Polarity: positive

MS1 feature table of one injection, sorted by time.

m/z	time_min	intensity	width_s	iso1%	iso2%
515.419	3.06	7.5e3	2	-	-
786.900	3.06	5.8e3	2	80	-
633.831	3.06	5.2e3	2	62	-
609.558	3.07	6.2e3	2	95	-
475.559	3.08	3.0e4	2	78	-
481.459	3.08	2.8e4	2	63	-
598.778	3.08	2.1e4	2	73	-
732.329	3.08	1.6e4	2	85	-
506.531	3.08	1.5e4	2	86	-
558.275	3.08	1.2e4	2	86	-
488.558	3.08	1.2e4	2	102	-
817.928	3.08	1.0e4	2	77	-
759.292	3.08	9.9e3	2	82	-
442.208	3.08	9.9e3	2	65	-
380.149	3.08	9.5e3	2	-	-
609.807	3.08	9.3e3	2	-	-
484.244	3.08	9.0e3	2	-	-
444.863	3.08	8.0e3	2	-	-
496.588	3.08	7.1e3	2	101	-
380.405	3.08	6.9e3	2	-	-
475.233	3.08	6.9e3	2	-	-
366.668	3.08	6.8e3	2	73	-
751.801	3.08	6.8e3	2	-	-
444.268	3.08	6.8e3	2	-	-
366.921	3.08	5.7e3	2	-	-
640.293	3.08	4.9e3	2	102	-
524.741	3.08	4.9e3	2	-	-
501.204	3.08	4.9e3	1	117	-
480.477	3.08	4.7e3	3	-	-
627.643	3.08	2.7e4	2	97	-
740.324	3.08	2.3e4	2	91	-
480.726	3.08	5.1e3	3	-	-
836.903	3.08	4.9e3	2	90	-
491.256	3.09	2.6e4	2	73	-
792.430	3.09	1.4e4	2	86	-
736.375	3.09	1.0e4	2	93	-
503.906	3.09	7.2e3	3	-	-
536.581	3.09	6.4e3	3	65	-
556.992	3.09	9.6e3	2	86	-
406.865	3.10	2.7e4	2	57	-
609.794	3.10	1.4e4	2	-	-
423.573	3.10	1.2e4	2	78	-
601.812	3.10	1.1e4	2	63	-
634.856	3.10	8.0e3	2	85	-
500.241	3.10	6.6e3	2	-	-
486.587	3.11	1.2e4	1	84	-
547.803	3.11	7.0e3	3	83	-
663.971	3.11	1.9e4	2	90	-
498.233	3.11	1.8e4	2	30	-
498.483	3.11	1.7e4	2	32	-
243.206	3.11	1.4e4	2	-	-
976.476	3.11	1.2e4	2	93	-
548.053	3.11	1.1e4	2	-	-
977.489	3.11	7.1e3	2	-	-
658.648	3.11	6.4e3	2	112	-
826.406	3.11	5.9e3	3	-	-
676.620	3.11	5.0e3	2	-	-
500.725	3.12	1.8e4	2	66	-
978.460	3.12	9.8e3	2	-	-
328.157	3.12	4.7e3	2	-	-
471.152	3.12	3.1e4	1	111	-
962.490	3.12	2.4e4	2	51	-
984.469	3.12	2.0e4	2	-	-
461.754	3.12	1.8e4	2	50	-
503.733	3.12	1.4e4	2	51	-
321.834	3.12	1.1e4	2	56	-
245.372	3.12	8.5e3	2	-	-
682.360	3.12	6.9e3	2	-	-
446.260	3.12	6.7e3	3	45	-
492.744	3.12	6.7e3	2	52	-
593.325	3.12	5.9e3	2	89	-
120.082	3.12	5.7e3	3	-	-
540.202	3.12	5.6e3	2	-	-
497.719	3.12	5.6e3	2	-	-
823.446	3.12	5.4e3	2	-	-
300.119	3.12	5.3e3	2	-	-
416.201	3.12	5.2e3	2	-	-
543.208	3.12	4.9e3	2	61	-
793.437	3.13	1.7e4	2	47	-
912.497	3.13	1.0e4	3	56	22
521.279	3.13	9.5e3	3	65	-
261.160	3.13	8.4e3	2	-	-
308.176	3.13	5.0e3	2	-	-
912.505	3.13	1.2e4	3	49	19
475.727	3.13	1.1e4	3	46	-
317.489	3.13	6.9e3	3	65	-
467.741	3.13	5.3e3	2	50	-
726.338	3.14	7.3e3	3	97	-
545.257	3.15	1.4e4	2	-	-
545.005	3.15	1.2e4	2	103	-
444.264	3.15	5.6e3	2	-	-
464.274	3.15	5.5e3	2	-	-
652.691	3.15	5.3e3	1	102	-
464.018	3.15	4.7e3	2	68	-
600.000	3.15	2.0e4	2	-	-
229.139	3.15	1.9e4	7	-	-
791.858	3.15	1.4e4	2	88	-
450.256	3.15	1.2e4	2	55	-
528.249	3.15	9.2e3	2	87	-
217.107	3.15	8.4e3	2	-	-
239.088	3.16	3.4e4	3	9	-
229.142	3.16	2.0e4	6	-	-
450.507	3.16	1.1e4	2	-	-
383.170	3.16	1.1e4	2	-	-
600.664	3.16	9.2e3	2	-	-
459.736	3.16	5.6e3	3	-	-
459.991	3.16	5.4e3	2	-	-
541.572	3.16	5.0e3	2	59	-
394.197	3.16	1.7e4	2	-	-
584.947	3.16	6.3e3	3	98	-
876.905	3.16	6.3e3	2	94	-
204.104	3.17	5.0e3	2	-	-
273.166	3.17	7.3e3	2	-	-
569.940	3.17	6.8e3	2	-	-
569.611	3.18	1.4e4	2	-	-
619.283	3.18	6.4e3	2	57	-
569.950	3.18	6.0e3	3	-	-
505.297	3.19	7.4e3	2	96	-
477.306	3.19	6.6e3	1	-	-
521.809	3.19	5.3e3	2	63	-
827.377	3.19	2.2e4	2	72	-
551.922	3.19	1.3e4	2	90	-
564.569	3.19	8.0e3	2	96	-
506.297	3.19	5.1e3	3	-	-
581.319	3.20	1.1e4	2	-	-
581.828	3.20	8.1e3	2	-	-
582.320	3.20	7.9e3	2	78	-
976.503	3.20	6.6e3	2	-	-
564.793	3.20	6.4e3	3	-	-
608.624	3.20	2.0e4	2	91	-
912.429	3.20	1.7e4	2	90	-
720.838	3.20	1.2e4	2	73	-
609.292	3.20	9.5e3	2	20	-
621.611	3.20	8.4e3	2	-	-
574.308	3.20	8.2e3	2	36	-
272.936	3.20	8.0e3	3	-	-
524.279	3.20	7.1e3	2	61	-
533.262	3.20	6.5e3	2	97	-
574.066	3.20	6.1e3	3	92	-
466.211	3.20	6.1e3	2	50	-
466.460	3.20	6.1e3	2	-	-
188.070	3.20	5.1e3	4	-	-
503.785	3.21	2.2e4	2	-	-
430.239	3.21	8.9e3	3	-	-
430.893	3.21	7.9e3	2	85	-
637.845	3.21	6.1e3	2	66	-
236.999	3.21	5.7e3	6	-	-
645.834	3.21	5.3e3	2	70	-
659.831	3.21	4.8e3	2	88	-
503.534	3.21	1.8e4	2	72	-
671.045	3.21	8.7e3	3	87	-
671.374	3.21	8.3e3	2	-	-
504.284	3.21	5.0e3	3	-	-
218.974	3.22	4.7e3	28	-	-
177.952	3.22	5.6e3	17	-	-
507.296	3.22	4.8e3	3	-	-
576.075	3.23	8.3e3	3	93	-
576.321	3.23	1.3e4	2	-	-
265.223	3.23	1.1e4	2	37	-
791.422	3.23	9.6e3	3	48	-
576.067	3.23	9.3e3	2	82	-
791.674	3.23	7.8e3	2	-	-
633.542	3.23	7.7e3	2	-	-
584.316	3.23	7.2e3	2	51	-
560.967	3.23	6.8e3	2	103	-
643.779	3.23	5.3e3	2	65	-
126.992	3.23	5.2e3	22	-	-
273.955	3.23	5.1e3	10	-	-
431.708	3.24	3.6e4	2	52	-
662.254	3.24	7.3e3	2	61	-
442.174	3.24	6.8e3	2	46	-
860.446	3.24	5.4e3	2	86	-
672.350	3.24	5.3e3	3	-	-
633.140	3.24	5.3e3	2	-	-
645.595	3.25	1.0e4	2	44	-
645.848	3.25	8.4e3	2	-	-
645.338	3.25	7.5e3	2	-	-
533.788	3.25	6.1e3	2	-	-
622.348	3.26	2.8e4	2	64	-
633.337	3.26	1.3e4	3	58	-
427.886	3.26	1.2e4	3	76	-
641.324	3.26	9.4e3	2	64	-
548.262	3.26	5.9e3	3	66	-
733.391	3.26	5.7e3	2	-	-
718.025	3.27	1.7e4	2	117	-
203.063	3.27	1.1e4	4	-	-
666.343	3.27	8.6e3	3	68	-
548.513	3.27	5.9e3	2	-	-
730.675	3.27	4.9e3	2	37	-
567.795	3.27	4.8e3	2	-	-
631.336	3.28	5.2e3	2	49	-
255.945	3.29	1.2e4	4	-	-
440.859	3.29	1.1e4	2	66	-
696.300	3.29	7.2e3	2	66	-
641.810	3.30	1.8e4	2	72	-
464.537	3.30	1.6e4	2	76	-
236.999	3.30	6.2e3	5	-	-
348.656	3.30	5.6e3	2	-	-
177.955	3.30	5.6e3	2	-	-
299.111	3.30	2.6e4	2	10	-
680.363	3.30	4.8e3	2	-	-
406.651	3.31	3.0e4	2	35	-
557.308	3.31	1.7e4	2	72	-
741.703	3.31	1.4e4	2	115	-
645.660	3.31	1.0e4	2	79	-
774.347	3.31	7.9e3	2	-	-
425.625	3.31	7.7e3	2	44	-
566.273	3.31	5.7e3	2	-	-
528.719	3.31	5.0e3	2	-	-
510.284	3.31	4.9e3	2	-	-
566.021	3.31	4.7e3	1	87	-
569.562	3.32	7.4e3	2	62	-
575.990	3.32	5.8e3	3	-	-
576.317	3.32	5.1e3	2	-	-
743.390	3.32	1.6e4	2	114	-
752.399	3.32	8.5e3	2	48	-
569.807	3.32	7.3e3	2	-	-
759.075	3.32	6.0e3	2	131	-
591.646	3.33	2.4e4	2	94	-
185.114	3.33	1.6e4	3	-	-
705.229	3.33	1.6e4	2	-	-
857.471	3.33	8.5e3	5	-	-
752.643	3.33	6.5e3	2	-	-
886.957	3.33	6.3e3	2	89	-
952.632	3.33	6.0e3	4	-	-
620.011	3.33	5.5e3	2	125	-
857.778	3.33	4.9e3	2	-	-
763.373	3.33	1.8e4	3	-	-
846.070	3.33	1.5e4	5	-	-
611.973	3.33	1.4e4	2	98	-
714.815	3.33	8.7e3	4	-	-
651.060	3.33	7.8e3	4	-	-
604.291	3.33	6.9e3	2	90	-
361.140	3.33	6.3e3	2	-	-
582.024	3.33	5.6e3	2	-	-
701.663	3.33	5.3e3	2	125	-
651.211	3.33	5.0e3	3	-	-
582.278	3.33	4.7e3	2	-	-
689.016	3.34	2.3e4	2	106	-
845.966	3.34	1.1e4	3	-	-
846.171	3.34	1.1e4	4	-	-
714.649	3.34	9.3e3	3	-	-
526.756	3.34	7.2e3	2	32	-
544.552	3.34	6.9e3	2	-	-
544.296	3.34	5.9e3	2	90	-
526.504	3.34	5.9e3	2	68	-
714.978	3.34	4.8e3	3	-	-
769.246	3.34	1.8e4	5	-	-
603.287	3.34	1.5e4	2	79	-
769.426	3.34	1.2e4	3	-	-
762.376	3.34	1.2e4	2	126	-
762.879	3.34	9.0e3	2	-	-
846.269	3.34	8.5e3	2	-	-
725.389	3.34	7.3e3	2	80	-
602.621	3.34	5.8e3	2	99	-
240.150	3.35	2.1e4	3	20	-
952.519	3.35	5.4e3	4	-	-
779.892	3.35	5.2e3	2	-	-
370.507	3.35	2.6e4	2	61	-
555.252	3.35	1.4e4	2	59	-
547.267	3.35	7.1e3	3	65	-
536.517	3.35	5.9e3	2	-	-
846.368	3.35	5.7e3	5	-	-
708.392	3.35	5.5e3	3	69	-
509.250	3.36	1.0e4	2	50	-
339.838	3.36	9.6e3	2	62	-
939.956	3.36	9.1e3	5	-	-
940.298	3.36	5.7e3	3	-	-
680.362	3.36	4.7e3	3	-	-
650.826	3.36	5.4e3	2	-	-
927.431	3.37	1.1e4	2	95	-
618.623	3.37	6.7e3	2	90	-
679.965	3.37	4.8e3	3	-	-
566.636	3.37	4.7e3	1	51	-
692.813	3.37	1.8e4	2	67	-
474.863	3.37	1.6e4	2	73	-
711.791	3.37	1.0e4	2	83	-
703.805	3.37	7.5e3	2	69	-
940.181	3.37	6.2e3	3	-	-
177.955	3.37	6.0e3	3	-	-
631.614	3.37	5.8e3	3	57	-
236.999	3.38	6.0e3	3	-	-
566.812	3.38	4.7e3	2	-	-
614.831	3.38	4.7e3	2	62	-
922.613	3.39	1.7e4	4	-	-
548.802	3.39	7.3e3	2	67	-
656.154	3.39	5.7e3	2	-	-
819.932	3.39	4.7e3	3	-	-
830.360	3.39	2.4e4	4	-	-
922.508	3.39	1.7e4	4	-	-
755.148	3.39	1.5e4	3	-	-
830.664	3.39	1.5e4	2	-	-
922.392	3.39	1.4e4	3	95	-
922.839	3.39	1.1e4	3	-	-
692.134	3.39	8.5e3	3	-	-
655.955	3.39	5.1e3	2	-	-
819.687	3.39	5.1e3	3	-	-
830.560	3.40	1.8e4	3	-	-
692.383	3.40	5.5e3	4	-	-
692.221	3.41	7.6e3	4	-	-
584.353	3.41	5.9e3	3	-	-
625.931	3.41	7.2e3	2	-	-
388.193	3.42	2.6e4	2	45	-
812.415	3.42	1.0e4	3	58	-
542.713	3.42	9.6e3	2	59	-
523.743	3.42	7.3e3	2	-	-
654.139	3.42	7.0e3	2	-	-
654.342	3.42	6.9e3	2	-	-
425.686	3.42	6.3e3	2	53	-
721.382	3.42	5.9e3	2	39	-
545.286	3.42	5.1e3	2	79	-
203.063	3.43	1.6e4	3	14	-
637.865	3.44	1.2e4	2	-	-
633.849	3.44	9.4e3	2	74	-
646.317	3.44	7.4e3	2	87	-
968.969	3.44	6.1e3	2	86	-
969.464	3.44	5.7e3	3	70	-
638.011	3.45	9.3e3	2	30	-
691.360	3.45	5.0e3	2	-	-
638.680	3.46	5.3e3	2	-	-
522.808	3.46	5.4e3	3	72	-
581.313	3.47	5.7e3	2	-	-
600.305	3.47	5.6e3	2	-	-
648.542	3.47	5.4e3	2	-	-
648.741	3.47	5.1e3	2	-	-
573.279	3.47	2.7e4	2	56	-
395.170	3.47	1.8e4	2	64	-
592.251	3.47	1.8e4	2	60	-
584.268	3.47	1.1e4	2	59	-
600.314	3.47	6.1e3	2	-	-
407.822	3.47	4.9e3	2	65	-
304.247	3.48	1.2e4	2	15	-
218.151	3.48	6.0e3	31	-	-
600.509	3.48	4.8e3	2	-	-
682.693	3.48	7.9e3	3	114	-
126.990	3.49	5.4e3	3	-	-
257.975	3.49	5.0e3	46	-	-
614.324	3.49	1.0e4	2	70	-
290.945	3.49	5.6e3	76	-	-
88.951	3.52	2.6e4	1	-	-
316.052	3.52	2.0e4	1	-	-
188.918	3.52	1.3e4	1	-	-
318.876	3.52	1.2e4	1	-	-
100.109	3.52	6.5e3	2	-	-
259.988	3.52	6.4e3	2	-	-
77.038	3.52	6.3e3	1	-	-
192.939	3.52	5.9e3	3	-	-
167.013	3.52	1.9e4	259	-	-
272.933	3.52	1.0e4	42	-	-
273.955	3.52	5.7e3	14	-	-
218.974	3.52	4.9e3	5	-	-
176.555	3.52	4.7e3	34	-	-
622.925	3.53	1.1e4	3	-	-
177.951	3.53	6.1e3	21	-	-
622.720	3.53	5.5e3	2	-	-
193.130	3.54	8.0e3	2	-	-
551.786	3.55	3.0e4	2	52	-
712.049	3.55	1.6e4	2	121	-
340.829	3.55	6.1e3	2	-	-
847.959	3.55	9.7e3	2	63	-
678.974	3.55	8.8e3	2	-	-
678.572	3.56	1.3e4	3	-	-
678.774	3.56	1.1e4	2	-	-
689.876	3.56	8.2e3	2	51	-
690.129	3.56	6.9e3	2	-	-
847.704	3.56	5.7e3	2	162	-
779.400	3.57	1.6e4	2	117	-
877.949	3.57	9.6e3	2	50	-
594.541	3.57	5.3e3	2	-	-
641.648	3.58	5.1e3	2	-	-
640.978	3.59	7.3e3	1	-	-
715.057	3.59	6.4e3	3	142	-
199.188	3.59	5.0e3	180	-	-
477.242	3.60	7.3e3	2	-	-
236.164	3.60	5.8e3	3	-	-
706.872	3.60	5.6e3	3	92	-
613.339	3.60	5.3e3	1	64	-
695.883	3.60	1.4e4	2	74	-
714.856	3.60	6.5e3	2	42	-
939.980	3.60	5.4e3	2	90	-
273.951	3.60	4.7e3	3	-	-
129.979	3.60	4.7e3	229	-	-
607.555	3.61	1.2e4	2	39	-
607.298	3.61	1.0e4	3	84	-
809.397	3.61	5.9e3	2	125	-
149.060	3.62	1.5e4	3	10	-
217.104	3.62	5.5e3	3	-	-
295.049	3.62	5.1e3	3	-	-
199.131	3.62	7.3e3	1	-	-
656.061	3.63	3.0e4	2	42	-
525.056	3.63	2.4e4	2	-	-
525.254	3.63	1.9e4	2	-	-
655.812	3.63	1.9e4	2	121	-
524.851	3.63	1.6e4	2	16	-
525.460	3.63	1.0e4	3	-	-
874.076	3.63	8.8e3	3	133	-
652.067	3.63	6.3e3	2	-	-
312.152	3.63	5.9e3	2	26	-
665.797	3.63	5.8e3	2	-	-
525.656	3.63	5.6e3	3	-	-
